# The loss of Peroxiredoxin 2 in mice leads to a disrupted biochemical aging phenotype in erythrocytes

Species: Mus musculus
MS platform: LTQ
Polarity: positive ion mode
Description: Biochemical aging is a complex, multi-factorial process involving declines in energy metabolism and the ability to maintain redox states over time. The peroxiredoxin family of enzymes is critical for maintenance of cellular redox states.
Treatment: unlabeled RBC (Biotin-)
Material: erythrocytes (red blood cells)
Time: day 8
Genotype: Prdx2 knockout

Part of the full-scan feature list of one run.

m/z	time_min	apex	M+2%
453.2	5.71	8.7e4	-
795.4	5.72	9.5e4	-
563.4	5.74	2.1e5	8
524.5	5.74	8.2e4	-
718.4	5.74	6.3e4	-
840.2	5.76	8.7e4	-
782.5	5.77	1.9e6	13
804.5	5.77	2.7e5	18
839.4	5.78	1.4e5	-
370.0	5.78	1.8e5	-
489.4	5.80	2.4e5	-
484.1	5.80	2.3e6	6
526.0	5.80	8.6e4	21
868.3	5.81	6.4e4	-
832.5	5.82	1.6e5	19
868.7	5.82	8.7e4	-
810.5	5.82	8.8e5	15
370.1	5.84	3.7e5	4
786.5	5.84	1.1e5	-
369.5	5.84	8.5e4	-
831.6	5.84	6.3e4	-
768.3	5.85	2.2e5	-
808.5	5.86	3.9e5	-
830.5	5.86	8.2e4	-
780.5	5.87	3.2e5	-
498.2	5.89	1.1e5	-
391.1	5.90	9.1e5	5
797.5	5.90	1.8e5	14
407.5	5.90	1.3e5	-
413.3	5.90	1.2e5	-
796.5	5.90	9.3e4	-
450.0	5.90	8.5e4	11
758.5	5.90	2.2e6	-
384.2	5.97	9.0e4	-
705.4	5.97	6.5e4	-
453.3	5.99	2.3e5	-
803.4	5.99	8.7e5	-
417.4	5.99	6.7e5	-
805.2	6.00	2.7e7	-
395.1	6.00	2.1e7	4
806.9	6.00	8.9e6	-
811.1	6.00	5.5e6	21
810.2	6.00	1.7e6	-
762.5	6.00	1.0e6	14
410.2	6.00	6.2e5	-
801.5	6.00	1.7e5	-
408.5	6.00	1.5e5	-
411.6	6.01	3.2e6	3
394.6	6.01	2.9e6	-
784.5	6.01	1.3e6	-
786.5	6.01	1.1e6	-
802.6	6.01	4.9e5	-
826.6	6.01	1.9e5	29
800.5	6.01	7.4e4	-
454.0	6.02	7.9e5	-
426.2	6.02	1.1e5	-
825.8	6.02	7.7e4	-
512.3	6.04	9.7e4	-
161.0	6.05	9.8e4	-
808.5	6.08	1.6e5	-
810.6	6.08	9.9e4	-
788.5	6.09	3.7e5	16
409.1	6.10	2.2e5	-
206.7	6.11	1.7e5	-
326.7	6.12	6.3e4	-
172.9	6.13	5.7e5	-
177.0	6.14	2.2e5	-
174.9	6.14	3.7e5	-
204.1	6.14	1.1e5	-
766.5	6.15	1.5e5	18
176.0	6.15	8.6e4	-
204.7	6.16	3.0e5	-
784.4	6.17	7.5e5	-
208.7	6.17	1.5e5	-
806.5	6.19	8.6e4	-
302.6	6.19	7.7e4	-
194.8	6.20	2.2e5	-
207.9	6.20	7.3e4	-
204.0	6.20	7.7e4	-
338.2	6.21	6.4e4	-
148.9	6.22	4.2e5	-
666.2	6.22	3.0e5	13
180.8	6.22	8.8e5	-
412.0	6.22	1.7e5	-
423.1	6.23	1.6e5	19
206.0	6.23	9.5e4	-
164.3	6.23	8.8e4	-
354.2	6.24	7.8e5	-
198.8	6.24	2.5e5	-
434.6	6.24	2.4e5	-
829.7	6.24	1.1e5	-
477.9	6.24	6.5e4	-
419.0	6.25	1.8e6	5
854.5	6.25	2.0e5	17
167.0	6.25	1.2e5	-
441.3	6.25	1.2e5	15
859.0	6.25	8.8e4	-
825.4	6.25	7.4e4	-
830.2	6.26	1.0e5	-
186.9	6.26	9.6e4	-
